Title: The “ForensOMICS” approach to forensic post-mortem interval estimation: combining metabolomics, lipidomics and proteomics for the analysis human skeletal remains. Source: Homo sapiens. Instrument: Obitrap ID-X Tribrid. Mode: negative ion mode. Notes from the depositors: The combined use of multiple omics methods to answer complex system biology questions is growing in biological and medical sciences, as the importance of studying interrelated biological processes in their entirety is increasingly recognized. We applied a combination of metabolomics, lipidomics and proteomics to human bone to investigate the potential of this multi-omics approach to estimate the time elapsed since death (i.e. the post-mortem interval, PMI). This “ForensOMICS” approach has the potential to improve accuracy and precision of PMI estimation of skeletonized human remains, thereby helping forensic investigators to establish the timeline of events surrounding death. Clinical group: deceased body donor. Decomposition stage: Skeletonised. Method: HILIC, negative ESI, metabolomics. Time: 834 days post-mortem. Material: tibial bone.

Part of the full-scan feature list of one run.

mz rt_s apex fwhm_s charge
772.657 618 8.0e4 5 -
921.597 618 5.9e4 123 -
440.284 618 3.4e4 30 -
857.628 618 3.3e4 7 1
604.544 618 3.0e4 4 -
377.242 618 3.0e4 6 -
840.637 619 1.2e5 5 1
767.607 619 5.6e4 5 1
789.606 619 4.7e4 6 1
830.609 619 3.5e4 5 1
659.632 620 4.6e4 8 1
782.570 620 3.0e4 17 -
598.852 620 2.9e4 30 -
752.675 621 5.2e4 6 1
791.710 622 1.4e5 5 -
833.562 622 8.7e4 25 -
817.725 622 6.0e4 11 1
837.715 622 4.9e4 6 1
633.616 622 4.6e4 7 1
904.603 622 3.8e4 13 -
993.636 622 3.6e4 13 -
863.731 622 3.5e4 9 -
988.696 622 3.1e4 14 -
964.630 623 3.1e4 56 -
737.639 624 7.2e4 4 1
792.713 624 7.1e4 5 1
712.645 624 5.6e4 2 -
743.649 624 5.2e4 5 -
794.646 624 3.7e4 5 -
754.652 624 3.3e4 6 -
773.659 625 1.7e5 5 1
702.614 625 7.9e4 5 1
560.883 625 3.7e4 89 -
731.595 625 8.7e4 5 1
871.647 625 6.1e4 4 -
892.643 625 5.6e4 5 -
795.680 625 3.9e4 3 1
886.626 625 3.4e4 4 -
652.622 625 3.4e4 4 -
1192.841 625 3.2e4 5 -
767.575 625 3.2e4 48 -
747.597 625 2.9e4 57 -
710.662 626 1.2e5 6 1
692.617 626 6.1e4 6 1
814.627 626 3.0e4 5 -
678.638 627 1.5e5 5 1
730.552 627 1.3e5 6 1
830.607 627 1.2e5 5 1
752.591 627 1.0e5 5 1
860.698 627 7.8e4 4 1
707.610 627 7.8e4 6 1
724.643 627 5.0e4 5 1
812.617 627 4.4e4 5 -
883.597 627 4.1e4 53 -
738.658 627 3.8e4 5 -
848.809 627 3.7e4 6 -
788.640 628 1.4e5 6 1
648.625 628 1.3e5 4 1
760.610 628 1.2e5 5 1
728.554 628 1.2e5 6 1
820.579 628 6.2e4 5 1
689.484 628 5.4e4 5 -
699.840 628 4.4e4 5 -
694.404 628 4.0e4 2 -
778.592 628 2.9e4 9 -
835.651 628 2.8e4 10 -
824.590 628 1.2e5 4 -
695.707 628 5.1e4 3 -
802.657 628 4.0e4 5 1
1193.842 628 3.3e4 6 -
859.720 629 1.1e5 5 1
477.341 629 2.9e4 72 -
834.654 629 6.0e4 40 -
843.740 629 3.7e4 13 1
797.505 630 6.4e4 67 -
757.460 630 5.2e4 23 1
868.590 630 3.1e4 8 -
799.502 630 3.1e4 7 -
868.682 631 1.2e5 5 1
754.689 631 1.1e5 5 1
817.685 632 4.5e4 4 -
359.260 633 3.3e4 24 -
896.771 633 6.7e4 7 1
642.834 634 3.8e4 33 -
717.566 634 3.0e4 26 -
395.906 634 2.9e4 23 -
766.689 636 6.8e4 6 -
709.361 636 2.8e4 19 -
726.643 637 3.4e4 4 -
902.574 638 4.1e4 45 -
713.638 638 1.5e5 5 1
913.603 638 9.3e4 97 -
810.624 638 9.0e4 5 1
858.639 638 4.4e4 4 -
894.686 638 4.2e4 4 1
915.605 638 3.3e4 18 -
767.693 638 3.2e4 6 -
868.670 639 1.2e5 5 1
764.636 639 6.9e4 5 1
808.662 639 4.8e4 4 1
